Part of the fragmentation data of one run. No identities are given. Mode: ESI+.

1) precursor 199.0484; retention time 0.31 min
199.0487  30; 82.9456  52; 80.9486  100

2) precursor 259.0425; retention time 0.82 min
259.0431  100; 242.0815  6; 170.0280  18; 152.9146  5; 138.0553  9; 129.1027  5; 119.0865  6; 105.1110  5; 105.0705  10; 104.1074  5; 98.9848  13; 97.0292  13; 95.0861  5; 93.0703  5; 91.0548  7; 86.0973  6; 84.0816  13; 83.9007  6; 81.0706  7; 72.0817  8; 67.0553  8

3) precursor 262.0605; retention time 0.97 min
262.0602  100; 244.1371  8; 239.1776  6; 238.9359  10; 156.1026  6; 150.9695  7; 132.9578  7; 120.0815  7; 90.9486  9; 85.0295  9; 84.9604  18; 84.0813  9; 84.0450  8; 70.0659  7

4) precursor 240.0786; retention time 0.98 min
240.0784  82; 223.0521  9; 222.0684  34; 205.0421  25; 195.0578  67; 194.0732  7; 181.0595  5; 179.0625  7; 179.0263  22; 177.0471  44; 166.0422  6; 151.0313  75; 142.0782  32; 141.0701  7; 138.9950  16; 127.0128  15; 125.0157  100; 117.0707  8; 116.0625  11; 115.0548  13; 111.0446  7; 67.0550  8

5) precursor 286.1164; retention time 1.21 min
286.1169  100; 282.7888  4; 268.2647  11; 248.8789  5; 243.9942  7; 188.9252  6; 164.9849  5; 95.0868  5; 86.0611  5; 71.0863  6; 70.0659  10; 57.0708  8

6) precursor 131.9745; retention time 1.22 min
122.0198  25; 99.0040  14; 90.9039  9; 86.0972  100; 69.0707  4

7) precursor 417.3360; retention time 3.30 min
417.3339  85; 399.3263  58; 315.3052  45; 191.1074  19; 159.1173  22; 147.1173  23; 145.1016  25; 137.0602  100; 133.1017  28; 131.0859  23; 121.1018  24; 119.0860  32; 109.1018  35; 107.0862  38; 105.0705  35; 95.0862  65; 93.0706  33; 83.0864  23; 81.0706  57; 69.0707  29; 57.0708  20; 55.0551  21

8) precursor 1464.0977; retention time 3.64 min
1464.1017  17; 786.6006  8; 760.5845  7; 704.5219  7; 678.5066  7; 184.0737  100; 125.0002  22

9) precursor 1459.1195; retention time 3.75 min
1459.1199  8; 756.5541  12; 703.5753  8; 184.0739  100; 125.0003  20

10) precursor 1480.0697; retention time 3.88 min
732.5552  28; 184.0739  100; 125.0004  20

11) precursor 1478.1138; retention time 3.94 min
1478.1190  19; 758.5696  15; 720.5551  15; 184.0739  100; 125.0003  22

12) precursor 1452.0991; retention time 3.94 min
1452.1021  18; 732.5546  16; 720.5544  14; 184.0739  100; 125.0003  20

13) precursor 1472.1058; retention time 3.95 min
1472.1063  12; 766.5744  12; 732.5539  8; 706.5381  12; 184.0738  100; 125.0003  22

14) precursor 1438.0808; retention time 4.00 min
1438.0865  15; 732.5544  14; 706.5383  14; 184.0738  100; 125.0003  21

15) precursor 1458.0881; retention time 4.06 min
735.5741  19; 734.5704  19; 185.0775  6; 184.0739  100; 125.0004  18

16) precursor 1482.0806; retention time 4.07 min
734.5705  31; 184.0739  100; 125.0003  21

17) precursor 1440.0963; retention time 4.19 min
1440.1022  21; 734.5701  16; 706.5386  15; 184.0739  100; 125.0003  20

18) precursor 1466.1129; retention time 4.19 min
1466.1180  21; 734.5699  15; 732.5543  15; 184.0737  100; 125.0002  19

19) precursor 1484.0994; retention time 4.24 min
760.5847  11; 734.5703  20; 185.0773  4; 184.0739  100; 125.0003  19

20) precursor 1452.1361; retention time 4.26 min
1452.1334  16; 734.5698  14; 718.5754  13; 184.0738  100; 125.0003  21

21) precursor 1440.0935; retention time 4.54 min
1440.1030  17; 734.5703  15; 706.5382  14; 184.0739  100; 125.0003  22

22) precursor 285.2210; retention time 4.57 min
285.2206  72; 275.8945  7; 193.1591  7; 168.1636  6; 159.1157  7; 156.0955  6; 145.1017  18; 123.0813  7; 121.1016  60; 105.0699  9; 95.0862  10; 93.0706  100; 91.0547  16; 81.0708  9; 57.0708  8; 55.0551  6

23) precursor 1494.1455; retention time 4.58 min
1494.1484  21; 760.5844  14; 734.5698  14; 184.0737  100; 125.0002  22

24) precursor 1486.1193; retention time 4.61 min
734.5703  28; 184.0739  100; 125.0003  20

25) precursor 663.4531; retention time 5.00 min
663.4551  14; 607.3926  51; 551.3303  53; 495.2669  52; 439.2040  69; 383.1413  63; 327.0785  100; 251.0472  16; 233.0371  5; 147.1171  7; 91.0548  6; 57.0708  44

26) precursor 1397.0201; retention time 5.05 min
734.5713  26; 184.0738  100; 125.0004  23

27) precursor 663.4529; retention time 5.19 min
663.4548  22; 607.3931  75; 551.3301  70; 495.2672  62; 439.2039  74; 383.1413  69; 327.0783  100; 251.0469  15; 147.1175  6; 91.0549  7; 57.0708  49

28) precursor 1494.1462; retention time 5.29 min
1494.1488  20; 760.5845  14; 734.5699  14; 184.0737  100; 125.0002  19

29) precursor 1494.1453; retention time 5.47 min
1494.1498  19; 760.5845  14; 734.5700  14; 184.0737  100; 125.0002  20

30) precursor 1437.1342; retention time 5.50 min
1437.1371  9; 734.5703  13; 703.5753  8; 184.0739  100; 125.0003  21

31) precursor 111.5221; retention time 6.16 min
98.0079  31; 97.0102  58; 89.0026  62; 88.0049  100; 78.9995  7; 77.0137  5; 70.9427  5; 60.0453  5; 56.9657  9

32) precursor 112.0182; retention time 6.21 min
98.0079  63; 89.0026  100; 88.0048  6; 79.9972  6; 70.9426  9

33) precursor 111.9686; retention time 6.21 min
98.0079  54; 97.0101  5; 89.0026  100; 88.0049  9; 79.9972  4; 70.9426  8

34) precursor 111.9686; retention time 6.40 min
98.0079  58; 97.0101  5; 89.0026  100; 88.9530  4; 88.0049  8; 79.9971  5; 70.9426  13

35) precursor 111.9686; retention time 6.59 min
111.9689  4; 98.0079  60; 97.0101  5; 89.0026  100; 88.9531  8; 88.0049  8; 79.9972  4; 70.9426  24

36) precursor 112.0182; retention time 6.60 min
98.0079  67; 89.0026  100; 88.9531  7; 88.0050  6; 70.9426  23

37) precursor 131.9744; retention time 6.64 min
122.0197  45; 99.0040  26; 90.9040  23; 86.0972  100; 72.9379  5

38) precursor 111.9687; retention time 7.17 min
111.9688  5; 98.0079  62; 89.0027  100; 88.9531  16; 88.0049  9; 84.0814  4; 77.0136  4; 70.9426  33

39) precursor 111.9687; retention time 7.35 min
111.9688  5; 98.0079  53; 89.0026  100; 88.9530  16; 88.0050  6; 77.0136  4; 70.9426  30

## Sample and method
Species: Mus musculus
Instrument: Q Exactive Plus
Study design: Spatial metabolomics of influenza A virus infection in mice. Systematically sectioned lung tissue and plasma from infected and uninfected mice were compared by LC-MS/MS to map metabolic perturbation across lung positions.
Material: lung tissue
Health: healthy
Method: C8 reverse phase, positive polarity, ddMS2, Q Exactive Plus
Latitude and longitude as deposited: 35.19 N, 97.44 W
Treatment: uninfected control
Extract: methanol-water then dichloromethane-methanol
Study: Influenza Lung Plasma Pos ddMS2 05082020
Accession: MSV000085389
